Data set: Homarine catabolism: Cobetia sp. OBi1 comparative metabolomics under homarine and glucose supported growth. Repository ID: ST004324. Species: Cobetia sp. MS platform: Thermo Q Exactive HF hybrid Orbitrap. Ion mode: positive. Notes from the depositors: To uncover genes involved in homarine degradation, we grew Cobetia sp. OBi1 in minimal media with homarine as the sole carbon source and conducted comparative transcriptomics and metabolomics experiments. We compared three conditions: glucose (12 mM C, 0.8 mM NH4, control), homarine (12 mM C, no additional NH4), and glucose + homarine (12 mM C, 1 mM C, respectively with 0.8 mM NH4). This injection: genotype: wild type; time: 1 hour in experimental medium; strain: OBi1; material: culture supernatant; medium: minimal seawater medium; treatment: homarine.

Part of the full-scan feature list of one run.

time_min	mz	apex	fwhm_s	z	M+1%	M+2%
20.99	447.348	2.1e6	5	1	32	4
20.99	124.042	5.6e5	20	-	-	-
20.99	419.316	4.5e5	6	-	-	-
20.99	405.301	4.1e5	6	-	-	-
20.99	461.363	2.4e5	7	-	-	-
21.02	60.065	4.2e5	6	-	-	-
21.08	62.061	3.4e5	19	-	-	-
21.08	92.038	2.3e5	6	-	-	-
21.15	104.071	2.8e5	9	-	-	-
21.22	123.041	4.7e6	654	1	11	-
21.22	141.051	9.5e5	467	-	-	-
21.22	104.071	2.8e5	14	-	-	-
21.25	122.007	3.0e5	127	-	-	-
21.33	114.092	3.2e5	47	-	-	-
21.36	391.285	5.9e6	4	1	26	-
21.36	447.348	4.5e6	4	1	32	-
21.36	149.024	1.4e6	59	1	8	-
21.36	419.316	1.0e6	4	-	-	-
21.36	405.301	9.2e5	4	-	-	-
21.36	350.327	3.1e5	6	-	-	-
21.36	436.343	2.9e5	4	-	-	-
21.46	124.042	5.2e5	15	-	-	-
21.47	104.071	2.9e5	6	-	-	-
21.51	391.285	1.9e6	4	1	29	5
21.51	447.348	1.2e6	5	1	29	-
21.51	405.300	3.1e5	5	-	-	-
21.51	228.196	2.8e5	588	-	-	-
21.51	419.316	2.8e5	5	1	27	-
21.55	104.071	2.8e5	6	1	7	-
21.60	118.066	1.9e6	884	-	-	-
21.61	228.069	4.1e5	384	-	-	-
21.61	95.050	2.5e5	5	-	-	-
21.66	122.007	2.6e5	27	-	-	-
21.67	61.040	5.9e5	109	-	-	-
21.67	100.025	2.8e5	35	-	-	-
21.67	95.050	2.7e5	9	-	-	-
21.67	82.014	2.7e5	73	-	-	-
21.69	104.071	3.1e5	21	-	-	-
21.71	391.285	1.5e6	10	1	29	-
21.71	447.348	9.8e5	7	-	-	-
21.71	419.316	2.4e5	7	-	-	-
21.71	405.301	2.2e5	6	1	24	-
21.75	62.061	3.6e5	41	-	-	-
21.75	80.050	2.4e5	40	-	-	-
21.78	143.040	3.8e5	333	-	-	-
21.80	141.001	3.7e5	58	-	-	-
21.80	94.046	3.3e5	34	-	-	-
21.80	100.025	2.8e5	14	-	-	-
21.83	97.992	7.5e5	472	-	-	-
21.83	92.038	2.4e5	46	-	-	-
21.84	114.092	3.2e5	35	-	-	-
21.86	447.348	4.1e5	6	-	-	-
21.94	88.076	4.6e5	27	-	-	-
21.95	100.076	2.6e5	36	-	-	-
